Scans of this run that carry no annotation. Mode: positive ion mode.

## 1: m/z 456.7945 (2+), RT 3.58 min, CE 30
95.8894, 8.3
102.0916, 100.0
111.5049, 8.7
123.1172, 24.6
172.7901, 9.3
202.1082, 24.3
306.2011, 15.3
346.1506, 12.4
385.3875, 8.9
406.7507, 15.6
589.3040, 11.6
629.3390, 14.2
729.4218, 28.0
730.4214, 10.7
745.7546, 8.8

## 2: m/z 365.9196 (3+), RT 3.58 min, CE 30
123.1172, 100.0
143.0946, 33.9
193.1390, 50.1
202.1089, 88.5
215.1525, 36.6
234.1826, 31.2
284.6854, 52.4
334.7314, 27.2
791.2122, 32.0
965.2004, 31.5

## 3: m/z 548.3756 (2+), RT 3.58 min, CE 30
123.1171, 42.8
146.1176, 77.0
178.7593, 42.1
184.1320, 39.6
184.1698, 58.8
356.7423, 100.0
420.2829, 40.6
482.7801, 41.0
498.3342, 67.2
912.5756, 66.8
913.5604, 55.2

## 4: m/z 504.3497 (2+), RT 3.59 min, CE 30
123.1172, 86.7
140.1438, 100.0
184.1701, 20.3
202.1082, 87.8
284.1867, 45.8
285.1837, 18.9
312.7151, 40.7
334.7289, 84.1
335.2319, 19.0
341.2440, 75.9
353.7558, 35.7
385.2714, 22.7
454.3057, 18.4
485.2885, 54.8
504.3495, 46.8
585.3740, 57.1
586.3832, 16.7
824.5294, 29.8

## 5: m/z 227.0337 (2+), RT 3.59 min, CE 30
57.1036, 61.0
68.1325, 47.0
82.6985, 59.7
85.0286, 100.0
115.2926, 53.7
127.5822, 52.1
155.4537, 51.1
178.0508, 57.8
212.0009, 68.2
219.1603, 55.0
291.0070, 61.3

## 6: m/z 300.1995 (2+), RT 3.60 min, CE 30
102.0917, 23.8
123.1169, 44.4
138.4798, 16.2
139.2183, 18.2
143.0946, 100.0
143.5967, 17.3
153.0170, 19.1
193.1386, 43.4
195.2216, 21.7
202.1086, 38.9
216.1211, 36.4
235.4539, 18.4
245.1522, 26.7
246.1921, 17.2
288.6755, 22.4

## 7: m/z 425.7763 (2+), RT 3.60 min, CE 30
100.4973, 7.2
123.1170, 38.3
124.1204, 8.1
143.0946, 9.7
184.1343, 28.1
202.1081, 31.3
284.1857, 17.3
284.6842, 100.0
285.1852, 35.0
384.7357, 34.4
385.2397, 12.8
425.7749, 31.3
470.9102, 7.6
485.2797, 11.0
528.3304, 11.9
728.4360, 9.5
832.0803, 7.7

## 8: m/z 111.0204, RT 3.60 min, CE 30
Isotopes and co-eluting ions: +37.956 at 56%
42.0340, 19.5
77.9989, 34.2
87.0042, 100.0
88.0044, 25.6
89.0021, 5.8
96.0095, 3.9
97.0097, 7.7
99.0136, 2.6

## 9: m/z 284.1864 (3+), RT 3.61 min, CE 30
114.5658, 12.5
115.0676, 5.4
123.1172, 66.0
143.0944, 79.9
143.5958, 12.8
145.0502, 17.2
156.1026, 15.0
162.0765, 6.8
184.1342, 20.3
184.6357, 4.7
190.1248, 12.9
202.1080, 100.0
203.1119, 10.3
227.1392, 12.8
243.1482, 11.6
245.1505, 16.2
284.1872, 9.5
402.2138, 10.1

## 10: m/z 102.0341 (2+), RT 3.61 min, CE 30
49.4996, 2.7
56.9649, 20.8
58.5047, 8.0
59.0606, 4.4
60.0446, 2.0
67.5101, 16.8
70.0128, 36.7
76.5153, 4.3
79.0180, 100.0
79.5200, 5.6
81.5209, 5.1
85.0286, 2.7
88.0233, 25.7
90.5261, 14.3
99.5312, 2.3

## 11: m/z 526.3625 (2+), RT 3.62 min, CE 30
123.1171, 84.0
128.1074, 26.2
166.1600, 22.4
184.1698, 65.1
202.1080, 87.2
284.1861, 44.4
285.1826, 34.4
334.7287, 81.8
375.7679, 91.8
376.2683, 38.2
385.2715, 46.2
476.3171, 50.3
485.2864, 59.8
526.3628, 65.6
567.3648, 38.3
585.3755, 58.5
868.5536, 100.0
869.5556, 47.0

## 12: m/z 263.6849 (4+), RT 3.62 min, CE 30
114.5656, 11.9
123.1172, 100.0
124.1208, 8.3
143.0946, 47.8
145.0498, 21.9
162.0767, 9.9
164.6100, 10.4
193.1391, 87.7
193.6409, 19.7
202.1081, 87.1
234.1783, 12.2
243.1476, 7.7
245.1502, 14.7
284.1867, 14.0
302.1970, 53.3
303.2016, 7.8
324.2170, 12.3
345.2403, 20.3

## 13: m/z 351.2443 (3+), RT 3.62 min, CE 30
123.1172, 100.0
143.0947, 14.7
184.1349, 22.1
184.1706, 14.8
193.1393, 88.8
193.6407, 30.0
202.1081, 98.5
234.1797, 19.4
284.1863, 31.5
284.6852, 24.0
285.1856, 15.5
302.1971, 42.9
324.2185, 19.4
334.7277, 31.8
335.2300, 20.0
345.2411, 16.4
485.2878, 16.4
585.3801, 25.7

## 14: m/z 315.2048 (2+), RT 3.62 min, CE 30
73.2428, 2.9
81.0704, 8.7
84.0808, 4.1
102.0916, 100.0
110.5514, 3.1
121.4430, 2.8
123.1173, 27.9
128.1070, 4.7
202.1077, 5.1
446.2385, 19.9
447.2437, 6.2
593.9766, 3.7

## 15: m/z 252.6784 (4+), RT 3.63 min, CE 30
114.5655, 9.2
123.1173, 100.0
124.1204, 8.7
140.1439, 20.8
143.0945, 31.7
145.0499, 20.4
162.0766, 8.9
171.1261, 57.6
171.6279, 13.5
184.1336, 9.0
193.0874, 11.1
193.1390, 35.7
202.1081, 77.4
245.1508, 9.1
258.1711, 35.6
302.1958, 18.1
324.2188, 10.3
345.2377, 8.3

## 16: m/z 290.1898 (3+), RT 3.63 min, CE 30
99.7710, 16.6
102.0919, 87.7
123.1170, 100.0
140.1437, 32.6
145.0503, 29.9
171.1263, 21.4
193.1386, 33.2
202.1085, 72.0
212.0011, 21.8
346.1522, 30.7
408.4664, 19.5

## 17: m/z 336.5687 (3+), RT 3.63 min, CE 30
123.1168, 72.8
124.1203, 15.0
140.1436, 14.4
171.1261, 53.9
193.1395, 24.6
202.1076, 100.0
206.1451, 13.0
208.5344, 14.2
212.1680, 20.0
258.1722, 41.7
284.6833, 16.7
312.7140, 17.8
313.2177, 16.7
324.2187, 14.9
341.2450, 13.5
571.8986, 12.2
837.8063, 13.2
857.4234, 12.9

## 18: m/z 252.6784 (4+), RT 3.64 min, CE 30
123.1173, 100.0
124.1205, 12.6
140.1437, 33.7
142.5973, 12.1
143.0947, 29.3
145.0505, 14.2
171.1258, 88.4
171.6281, 19.5
184.1344, 10.9
193.1387, 46.1
193.6409, 9.7
202.1089, 85.6
258.1710, 38.4
284.1879, 11.2
301.2165, 8.7
302.1982, 25.1
615.4510, 8.6
643.6050, 9.4

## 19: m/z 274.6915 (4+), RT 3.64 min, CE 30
123.1171, 100.0
143.0950, 46.0
144.1022, 14.9
145.0498, 17.2
146.1178, 20.5
181.7025, 16.5
184.1359, 13.4
193.1393, 51.5
202.1068, 90.9
215.1519, 35.8
246.1339, 20.1
265.1254, 14.2
302.1991, 29.1
304.1963, 16.0
324.2153, 19.7
328.4625, 12.9
345.2386, 25.9
346.2263, 19.2

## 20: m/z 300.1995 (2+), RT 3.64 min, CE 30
81.0700, 14.4
84.0811, 6.6
102.0916, 100.0
103.0949, 6.8
115.0390, 6.0
123.1171, 60.1
124.1200, 7.4
159.0656, 14.7
193.1390, 53.3
193.6408, 19.6
202.1080, 41.9
216.1237, 54.8
217.1267, 9.2
302.1965, 26.4
303.2008, 6.6
324.2173, 11.2
345.2400, 6.3
416.2286, 14.4

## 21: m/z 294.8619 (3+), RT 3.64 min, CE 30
102.0916, 98.9
114.5654, 11.3
123.1172, 100.0
124.1203, 9.7
143.0945, 56.5
145.0499, 16.2
159.0656, 13.8
164.6099, 9.9
193.1390, 49.2
193.6405, 11.5
202.1080, 92.2
216.1236, 60.2
245.1505, 12.4
250.1548, 10.8
302.1967, 47.7
324.2184, 14.7
345.2392, 20.8
416.2270, 12.3

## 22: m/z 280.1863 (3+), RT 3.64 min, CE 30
114.5653, 13.1
123.1171, 100.0
140.1434, 35.6
142.5965, 12.8
143.0944, 54.2
145.0505, 16.4
149.0236, 30.2
159.0663, 15.3
171.1260, 62.8
171.6276, 13.8
184.1337, 10.7
202.1079, 77.8
216.1235, 59.4
258.1708, 70.4
259.1728, 9.6
301.2133, 11.5
324.2180, 10.4
416.2287, 12.5

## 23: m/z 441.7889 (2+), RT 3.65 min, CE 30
102.0916, 100.0
123.1171, 44.0
128.1073, 6.6
159.0656, 7.0
184.1338, 5.7
202.1080, 36.3
216.1236, 59.2
217.1266, 6.8
234.1785, 11.8
284.1862, 18.9
284.6849, 6.3
285.1851, 8.0
334.7287, 31.4
335.2305, 11.2
385.2714, 9.0
485.2869, 23.2
585.3770, 16.5
699.4060, 13.5

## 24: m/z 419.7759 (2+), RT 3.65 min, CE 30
123.1174, 78.3
140.1442, 28.1
159.0665, 17.8
166.1604, 11.2
171.1260, 27.2
202.1081, 92.3
212.1653, 26.7
216.1232, 100.0
258.1702, 10.6
284.1878, 19.8
312.7160, 73.1
313.2184, 26.4
341.2454, 31.9
481.7370, 9.0
485.2852, 28.1
485.3653, 9.6
541.3500, 35.9
699.4141, 10.4

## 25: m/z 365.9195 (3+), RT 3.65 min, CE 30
121.4925, 25.6
123.1171, 100.0
136.1792, 24.6
146.1181, 24.5
186.0464, 25.3
193.1392, 39.5
202.1089, 67.5
215.1520, 44.4
246.1339, 32.7
284.1878, 26.7
284.5616, 24.4
300.5452, 23.9
317.2483, 24.6
545.2649, 30.4
622.1825, 30.2

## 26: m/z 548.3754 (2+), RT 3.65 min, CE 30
123.1170, 100.0
146.1185, 89.2
167.0733, 29.1
202.1091, 63.5
225.7729, 24.7
356.7396, 48.2
357.2429, 31.6
375.7697, 28.1
385.2734, 31.7
397.7816, 48.9
419.8397, 24.8
498.3257, 36.9
511.1093, 24.3
548.3792, 49.0
912.5775, 85.1
991.6716, 28.8

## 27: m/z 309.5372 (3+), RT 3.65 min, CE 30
123.1177, 100.0
143.0946, 81.1
145.1440, 24.2
153.4190, 26.1
165.1079, 33.9
173.7440, 25.8
184.1329, 30.9
202.1082, 75.9
216.1239, 73.7
246.1348, 37.8
270.3529, 26.7
354.1666, 32.3
800.1680, 31.5

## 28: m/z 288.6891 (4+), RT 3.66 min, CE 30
123.1174, 81.7
143.0959, 53.3
145.0502, 42.9
159.2542, 22.6
202.1082, 100.0
243.1471, 28.3
245.1506, 23.6
344.7183, 25.1
443.3222, 26.2
443.4328, 23.8
451.1363, 23.4
471.8404, 21.3
501.9835, 25.1
733.8603, 28.2
834.3796, 24.9

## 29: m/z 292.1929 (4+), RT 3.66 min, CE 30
123.1171, 100.0
140.1425, 28.0
143.0950, 85.3
156.6055, 19.7
184.1347, 31.0
190.3320, 19.8
193.1395, 27.8
202.1084, 83.1
216.1223, 32.2
221.4277, 21.6
355.7686, 19.3
494.5392, 20.5
525.4170, 21.7
554.7982, 24.3

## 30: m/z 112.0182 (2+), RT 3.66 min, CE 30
78.9991, 6.7
79.4979, 5.4
88.0045, 100.0
88.5031, 20.9
89.0022, 55.1
89.5033, 5.2
90.0012, 4.9
90.5071, 8.4
97.0098, 28.0
98.0074, 18.2
99.5125, 45.1
100.0120, 9.3
100.5101, 28.1
108.5179, 4.9
115.9643, 9.7
117.9600, 5.2
133.9750, 9.3
138.9807, 5.2

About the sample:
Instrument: Thermo Orbitrap Exploris 120
Study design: Psychrophilic and thermophilic bacterial isolates from raw cow milk were re-inoculated into sterilized milk to profile their metabolites. The study asks how the two groups differ in metabolic signatures relevant to milk spoilage and safety. Each isolate has one run per ion mode.
Treatment: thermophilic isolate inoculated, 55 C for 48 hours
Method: positive ion mode
Strain: isolate BR2
Material: sterilized milk culture
Group: thermophile
Data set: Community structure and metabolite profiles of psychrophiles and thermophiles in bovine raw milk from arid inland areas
